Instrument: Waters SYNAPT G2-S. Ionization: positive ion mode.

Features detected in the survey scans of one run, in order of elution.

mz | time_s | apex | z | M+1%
363.154 | 536 | 7.7e2 | - | -
347.125 | 536 | 7.4e2 | - | -
135.042 | 536 | 7.2e2 | - | -
745.339 | 536 | 7.0e2 | - | -
290.100 | 536 | 6.9e2 | - | -
254.117 | 536 | 6.7e2 | - | -
190.104 | 536 | 6.2e2 | - | -
517.163 | 536 | 5.8e2 | - | -
436.173 | 536 | 5.6e2 | - | -
533.234 | 536 | 5.4e2 | - | -
579.266 | 536 | 5.3e2 | - | -
339.221 | 536 | 1.1e3 | - | -
368.174 | 536 | 6.8e2 | - | -
508.230 | 536 | 5.6e2 | - | -
280.113 | 537 | 1.1e3 | - | -
275.101 | 537 | 6.7e2 | - | -
692.318 | 537 | 6.2e2 | - | -
360.139 | 537 | 6.1e2 | - | -
361.131 | 537 | 5.7e2 | - | -
674.305 | 537 | 5.4e2 | - | -
592.237 | 537 | 1.1e3 | - | -
1054.274 | 537 | 9.1e2 | 1 | 101
520.229 | 537 | 8.8e2 | 1 | 35
352.208 | 537 | 8.0e2 | - | -
503.202 | 537 | 7.1e2 | - | -
277.113 | 537 | 6.3e2 | - | -
378.160 | 537 | 6.3e2 | - | -
529.258 | 537 | 6.1e2 | - | -
909.235 | 538 | 8.4e2 | 1 | 41
400.273 | 538 | 5.6e2 | - | -
493.230 | 538 | 5.3e2 | - | -
697.360 | 538 | 5.2e2 | - | -
663.273 | 538 | 6.1e2 | - | -
454.152 | 538 | 5.2e2 | - | -
486.181 | 539 | 7.5e2 | - | -
275.087 | 539 | 6.5e2 | - | -
397.136 | 539 | 6.2e2 | - | -
638.300 | 539 | 5.3e2 | - | -
405.159 | 539 | 9.9e2 | 1 | 43
608.291 | 539 | 9.8e2 | - | -
590.417 | 539 | 5.2e2 | - | -
423.188 | 539 | 5.0e2 | - | -
984.256 | 539 | 4.9e2 | - | -
636.265 | 540 | 8.9e2 | - | -
356.109 | 540 | 8.7e2 | - | -
501.189 | 540 | 8.5e2 | - | -
316.114 | 540 | 6.3e2 | - | -
330.094 | 540 | 5.5e2 | - | -
202.176 | 542 | 5.1e2 | - | -
508.332 | 543 | 6.3e2 | - | -
328.114 | 544 | 6.1e2 | - | -
523.233 | 544 | 5.7e2 | - | -
440.199 | 544 | 8.9e2 | - | -
424.273 | 544 | 7.8e2 | - | -
528.188 | 544 | 6.9e2 | - | -
341.175 | 544 | 6.4e2 | - | -
582.267 | 544 | 6.3e2 | - | -
433.156 | 546 | 6.8e2 | - | -
462.181 | 546 | 6.6e2 | 1 | 39
603.269 | 546 | 6.6e2 | - | -
718.332 | 546 | 6.0e2 | - | -
533.874 | 546 | 5.6e2 | - | -
740.375 | 546 | 5.0e2 | - | -
599.293 | 547 | 9.9e2 | - | -
311.191 | 547 | 8.4e2 | - | -
458.223 | 547 | 6.5e2 | - | -
485.195 | 547 | 6.5e2 | - | -
279.129 | 547 | 6.1e2 | - | -
310.127 | 547 | 5.9e2 | - | -
360.119 | 547 | 4.9e2 | - | -
409.180 | 547 | 7.8e2 | - | -
621.286 | 548 | 6.8e2 | - | -
297.140 | 548 | 5.9e2 | - | -
516.232 | 548 | 5.4e2 | - | -
544.911 | 548 | 5.4e2 | - | -
762.204 | 548 | 6.5e2 | - | -
572.218 | 548 | 6.4e2 | - | -
794.386 | 549 | 8.8e2 | - | -
909.248 | 549 | 8.5e2 | - | -
290.100 | 549 | 6.6e2 | - | -
538.258 | 549 | 5.8e2 | - | -
347.307 | 549 | 5.7e2 | - | -
670.261 | 549 | 5.4e2 | - | -
340.219 | 549 | 5.1e2 | - | -
227.107 | 549 | 4.9e2 | - | -
550.246 | 549 | 9.7e2 | - | -
652.317 | 549 | 7.4e2 | - | -
1056.281 | 549 | 6.4e2 | - | -
767.387 | 549 | 6.2e2 | - | -
1054.284 | 549 | 6.2e2 | - | -
620.282 | 549 | 6.2e2 | - | -
598.407 | 549 | 5.9e2 | - | -
181.083 | 549 | 5.8e2 | - | -
258.106 | 549 | 5.8e2 | - | -
653.306 | 549 | 5.7e2 | - | -
363.151 | 550 | 5.9e2 | - | -
347.129 | 551 | 5.8e2 | - | -
228.155 | 551 | 5.3e2 | - | -
670.345 | 551 | 5.1e2 | - | -
723.358 | 552 | 8.9e2 | - | -
556.233 | 552 | 7.9e2 | - | -
416.150 | 552 | 7.9e2 | - | -
794.394 | 552 | 5.8e2 | - | -
251.036 | 552 | 5.2e2 | - | -
338.138 | 552 | 9.8e2 | - | -
295.122 | 552 | 7.5e2 | - | -
194.098 | 552 | 7.1e2 | - | -
415.165 | 552 | 7.1e2 | - | -
507.207 | 552 | 6.8e2 | - | -
564.255 | 552 | 5.9e2 | 1 | 51
297.140 | 552 | 5.7e2 | - | -
697.358 | 552 | 5.2e2 | - | -
449.188 | 552 | 4.9e2 | - | -
188.144 | 553 | 1.0e3 | - | -
422.183 | 553 | 6.7e2 | - | -
405.161 | 553 | 5.5e2 | - | -
675.352 | 553 | 5.2e2 | - | -
702.361 | 553 | 4.9e2 | - | -
493.216 | 553 | 6.7e2 | - | -
670.325 | 553 | 6.4e2 | - | -
632.327 | 553 | 5.7e2 | - | -
338.157 | 555 | 9.8e2 | - | -
328.133 | 555 | 8.1e2 | - | -
605.303 | 555 | 6.1e2 | - | -
546.362 | 556 | 8.5e2 | 1 | 58
297.175 | 556 | 7.5e2 | - | -
486.216 | 556 | 6.8e2 | - | -
276.148 | 556 | 6.6e2 | - | -
654.286 | 556 | 5.2e2 | - | -
463.228 | 557 | 8.5e2 | - | -
316.134 | 557 | 1.1e3 | - | -
464.291 | 557 | 9.9e2 | - | -
261.092 | 557 | 6.0e2 | - | -
458.205 | 557 | 5.9e2 | - | -
536.156 | 557 | 5.2e2 | - | -
347.183 | 558 | 1.0e3 | - | -
387.168 | 558 | 8.2e2 | - | -
438.179 | 558 | 7.5e2 | - | -
413.178 | 559 | 5.5e2 | - | -
147.008 | 559 | 5.0e2 | - | -
342.143 | 560 | 1.0e3 | - | -
163.039 | 560 | 6.7e2 | - | -
111.090 | 560 | 8.3e2 | - | -
271.113 | 560 | 5.7e2 | - | -
533.875 | 560 | 5.3e2 | - | -
155.972 | 560 | 9.8e2 | - | -
1054.282 | 560 | 8.1e2 | 1 | 92
241.268 | 560 | 7.8e2 | - | -
357.159 | 560 | 6.7e2 | - | -
532.346 | 560 | 5.4e2 | - | -
560.941 | 560 | 5.2e2 | - | -
570.904 | 561 | 7.7e2 | 1 | 57
566.911 | 561 | 7.3e2 | - | -
131.928 | 561 | 7.0e2 | - | -
981.251 | 561 | 1.1e3 | - | -
547.896 | 561 | 6.3e2 | - | -
219.083 | 561 | 6.0e2 | - | -
537.154 | 561 | 5.6e2 | - | -
540.389 | 561 | 5.2e2 | - | -
540.919 | 561 | 5.1e2 | - | -
1056.271 | 562 | 7.5e2 | - | -
544.911 | 563 | 9.6e2 | 1 | 28
111.090 | 563 | 9.1e2 | - | -
559.937 | 563 | 8.4e2 | - | -
560.932 | 563 | 6.3e2 | - | -
195.117 | 563 | 6.0e2 | - | -
439.163 | 563 | 4.9e2 | - | -
201.120 | 563 | 6.3e2 | - | -
162.110 | 563 | 5.9e2 | - | -
548.905 | 563 | 5.0e2 | - | -
984.256 | 564 | 4.9e2 | - | -
440.200 | 564 | 9.8e2 | - | -
560.289 | 564 | 8.4e2 | - | -
478.309 | 564 | 7.3e2 | - | -
511.221 | 564 | 5.2e2 | - | -
338.154 | 565 | 8.6e2 | - | -
605.302 | 565 | 7.6e2 | - | -
387.171 | 565 | 6.5e2 | - | -
409.171 | 565 | 6.4e2 | - | -
268.294 | 566 | 8.4e2 | - | -
654.287 | 566 | 6.8e2 | - | -
418.218 | 566 | 6.8e2 | - | -
686.196 | 566 | 5.5e2 | - | -
310.124 | 566 | 4.9e2 | - | -
583.251 | 566 | 8.0e2 | 1 | 54
540.354 | 566 | 6.8e2 | - | -
352.208 | 566 | 6.7e2 | - | -
304.077 | 566 | 6.1e2 | - | -
560.290 | 567 | 8.1e2 | - | -
489.255 | 567 | 7.9e2 | - | -
564.256 | 567 | 6.2e2 | - | -
516.252 | 567 | 5.3e2 | - | -
453.182 | 567 | 5.0e2 | - | -
297.139 | 568 | 5.4e2 | - | -
493.224 | 569 | 7.6e2 | - | -
433.155 | 569 | 5.3e2 | - | -
391.147 | 570 | 1.0e3 | - | -
556.244 | 570 | 8.8e2 | - | -
556.386 | 570 | 7.5e2 | - | -
476.191 | 570 | 5.4e2 | - | -
800.394 | 570 | 6.9e2 | - | -
675.351 | 570 | 7.6e2 | - | -
794.382 | 570 | 7.3e2 | - | -
161.090 | 570 | 6.5e2 | - | -
341.234 | 570 | 6.0e2 | - | -
627.283 | 570 | 6.0e2 | - | -
479.302 | 571 | 1.0e3 | - | -
280.112 | 571 | 9.9e2 | - | -
200.088 | 571 | 6.8e2 | - | -
439.214 | 571 | 7.6e2 | - | -
471.174 | 571 | 6.1e2 | - | -
405.161 | 571 | 6.0e2 | - | -
762.200 | 571 | 5.6e2 | - | -
702.362 | 572 | 8.8e2 | - | -
489.194 | 572 | 6.8e2 | - | -
582.273 | 572 | 6.5e2 | - | -
409.193 | 572 | 5.8e2 | - | -
577.237 | 572 | 5.5e2 | - | -
663.278 | 572 | 4.9e2 | - | -
233.043 | 574 | 5.8e2 | - | -
430.148 | 574 | 9.0e2 | - | -
670.332 | 574 | 8.9e2 | - | -
277.113 | 574 | 8.2e2 | - | -
1054.280 | 574 | 7.4e2 | - | -
605.310 | 574 | 6.0e2 | - | -
457.224 | 574 | 5.7e2 | - | -
310.125 | 574 | 5.6e2 | - | -
276.086 | 574 | 5.2e2 | - | -
341.173 | 574 | 4.9e2 | - | -
909.239 | 574 | 1.0e3 | - | -
304.082 | 574 | 8.7e2 | - | -
110.070 | 574 | 8.7e2 | - | -
303.084 | 574 | 7.5e2 | - | -
405.158 | 574 | 7.2e2 | - | -
576.260 | 574 | 5.9e2 | - | -
462.183 | 575 | 7.4e2 | - | -
579.265 | 575 | 7.0e2 | - | -
206.991 | 575 | 6.5e2 | - | -
418.160 | 575 | 5.7e2 | - | -
493.317 | 575 | 7.1e2 | - | -
434.191 | 575 | 7.1e2 | - | -
572.226 | 575 | 6.2e2 | - | -
486.190 | 575 | 5.4e2 | - | -
669.341 | 576 | 8.2e2 | - | -
489.184 | 576 | 6.5e2 | - | -
260.089 | 576 | 5.9e2 | - | -
533.220 | 576 | 5.8e2 | - | -
479.201 | 577 | 9.4e2 | - | -
412.210 | 577 | 7.8e2 | - | -
261.074 | 577 | 6.4e2 | - | -
145.095 | 577 | 6.3e2 | - | -
691.326 | 577 | 5.6e2 | - | -
440.192 | 577 | 5.5e2 | - | -
462.199 | 577 | 5.0e2 | - | -
326.372 | 577 | 9.6e2 | - | -
541.376 | 577 | 8.9e2 | - | -
156.074 | 577 | 8.3e2 | - | -
556.238 | 577 | 7.9e2 | - | -
620.287 | 577 | 7.7e2 | - | -
1055.277 | 577 | 7.0e2 | - | -
489.201 | 577 | 6.0e2 | - | -
494.199 | 577 | 6.0e2 | - | -
423.188 | 577 | 5.9e2 | - | -
541.371 | 577 | 9.6e2 | - | -
270.140 | 577 | 8.2e2 | - | -
723.351 | 577 | 8.2e2 | - | -
542.371 | 577 | 7.3e2 | - | -
252.119 | 577 | 7.3e2 | - | -
587.390 | 577 | 6.9e2 | - | -
560.235 | 577 | 6.3e2 | - | -
751.206 | 577 | 5.7e2 | - | -
512.324 | 577 | 5.4e2 | - | -
740.374 | 577 | 5.2e2 | - | -
600.298 | 577 | 7.1e2 | - | -
347.307 | 577 | 6.8e2 | - | -
480.210 | 577 | 6.7e2 | - | -
363.154 | 577 | 6.0e2 | - | -
653.298 | 577 | 5.1e2 | - | -
433.155 | 578 | 1.1e3 | - | -
471.169 | 578 | 6.8e2 | - | -
457.152 | 578 | 6.3e2 | - | -
762.203 | 578 | 6.3e2 | - | -
361.137 | 578 | 6.2e2 | - | -
536.155 | 578 | 5.6e2 | - | -
396.189 | 578 | 5.6e2 | - | -
344.110 | 578 | 5.4e2 | - | -
599.222 | 578 | 5.1e2 | - | -
551.247 | 578 | 4.9e2 | - | -
542.911 | 578 | 8.5e2 | - | -
982.265 | 578 | 7.9e2 | - | -
330.096 | 578 | 6.6e2 | - | -
341.175 | 578 | 5.8e2 | - | -
502.210 | 578 | 5.0e2 | - | -
605.297 | 578 | 4.9e2 | - | -
554.282 | 578 | 8.3e2 | - | -
507.211 | 578 | 7.5e2 | - | -
338.157 | 578 | 7.3e2 | - | -
202.176 | 578 | 6.5e2 | - | -
276.086 | 578 | 6.3e2 | - | -
332.348 | 578 | 5.5e2 | - | -
670.324 | 579 | 6.0e2 | - | -
603.262 | 579 | 6.0e2 | - | -
687.186 | 579 | 5.7e2 | - | -
278.097 | 579 | 1.0e3 | - | -
258.275 | 579 | 7.5e2 | - | -
517.161 | 579 | 6.6e2 | - | -
260.054 | 579 | 4.9e2 | - | -
372.158 | 580 | 5.2e2 | - | -
1054.274 | 580 | 7.9e2 | - | -
560.235 | 580 | 6.2e2 | - | -
692.312 | 580 | 5.7e2 | - | -
525.885 | 580 | 5.4e2 | - | -
581.288 | 580 | 5.2e2 | - | -
402.402 | 580 | 5.2e2 | - | -
576.264 | 580 | 5.2e2 | - | -
232.093 | 580 | 5.1e2 | - | -
630.260 | 581 | 6.4e2 | 1 | 61
595.253 | 581 | 4.9e2 | - | -
511.240 | 583 | 5.4e2 | - | -
173.126 | 584 | 7.7e2 | - | -
246.075 | 584 | 6.1e2 | - | -
908.227 | 584 | 5.4e2 | - | -
275.102 | 585 | 7.0e2 | - | -
410.174 | 585 | 5.8e2 | - | -
381.161 | 585 | 5.7e2 | - | -
816.372 | 585 | 5.4e2 | - | -
483.247 | 585 | 7.1e2 | - | -
324.151 | 585 | 6.4e2 | - | -
592.238 | 585 | 6.1e2 | - | -
556.234 | 586 | 7.0e2 | - | -
276.084 | 586 | 5.0e2 | - | -
722.490 | 586 | 4.9e2 | - | -
462.200 | 587 | 6.2e2 | - | -
296.108 | 587 | 4.9e2 | - | -
362.362 | 587 | 1.0e3 | - | -
511.229 | 587 | 1.0e3 | - | -
347.127 | 587 | 7.4e2 | - | -
560.229 | 587 | 5.6e2 | - | -
403.143 | 587 | 5.5e2 | - | -
307.123 | 587 | 9.6e2 | - | -
436.174 | 587 | 4.9e2 | - | -
503.205 | 588 | 7.0e2 | - | -
526.887 | 588 | 5.9e2 | 1 | 55
530.880 | 588 | 5.8e2 | - | -
418.163 | 588 | 5.2e2 | - | -
316.116 | 589 | 5.2e2 | - | -
630.259 | 589 | 5.0e2 | - | -
910.240 | 589 | 5.0e2 | - | -
510.247 | 589 | 1.0e3 | - | -
338.139 | 589 | 8.5e2 | - | -
272.090 | 589 | 8.1e2 | - | -
1055.276 | 589 | 6.6e2 | - | -
303.100 | 589 | 6.6e2 | - | -
328.116 | 589 | 6.6e2 | - | -
983.261 | 589 | 6.5e2 | - | -
620.291 | 589 | 6.0e2 | - | -
574.242 | 589 | 5.0e2 | - | -
399.162 | 589 | 4.9e2 | - | -
528.188 | 590 | 8.1e2 | - | -
279.127 | 590 | 5.8e2 | - | -
491.207 | 590 | 4.9e2 | - | -
670.333 | 590 | 9.9e2 | - | -
527.358 | 590 | 7.0e2 | - | -
363.153 | 590 | 7.0e2 | - | -
494.225 | 590 | 6.2e2 | - | -
434.189 | 590 | 5.9e2 | - | -
664.276 | 591 | 5.5e2 | - | -
296.106 | 591 | 4.9e2 | - | -
486.182 | 592 | 8.5e2 | - | -
290.097 | 592 | 7.0e2 | - | -
557.226 | 592 | 6.9e2 | - | -
392.150 | 592 | 6.8e2 | - | -
818.373 | 592 | 5.6e2 | - | -
506.267 | 592 | 5.6e2 | - | -
558.219 | 592 | 5.2e2 | - | -
159.074 | 592 | 7.9e2 | - | -
289.133 | 592 | 6.7e2 | - | -
505.224 | 592 | 6.5e2 | - | -
341.238 | 592 | 6.4e2 | - | -
599.305 | 592 | 5.9e2 | - | -
437.194 | 592 | 5.8e2 | - | -
671.332 | 592 | 5.6e2 | - | -
454.149 | 592 | 5.4e2 | - | -
397.139 | 592 | 5.1e2 | - | -
224.088 | 592 | 5.6e2 | - | -
542.205 | 592 | 5.4e2 | - | -
516.232 | 592 | 5.4e2 | - | -
453.180 | 592 | 5.3e2 | - | -
180.099 | 593 | 8.8e2 | - | -
319.077 | 593 | 5.8e2 | - | -
269.145 | 593 | 5.3e2 | - | -
615.198 | 593 | 5.2e2 | - | -
467.223 | 593 | 5.1e2 | - | -
251.037 | 593 | 5.1e2 | - | -
472.169 | 593 | 5.0e2 | - | -
603.266 | 593 | 1.0e3 | - | -
752.221 | 593 | 8.6e2 | - | -
507.210 | 593 | 7.3e2 | - | -
418.143 | 593 | 7.1e2 | - | -
361.135 | 593 | 6.9e2 | - | -
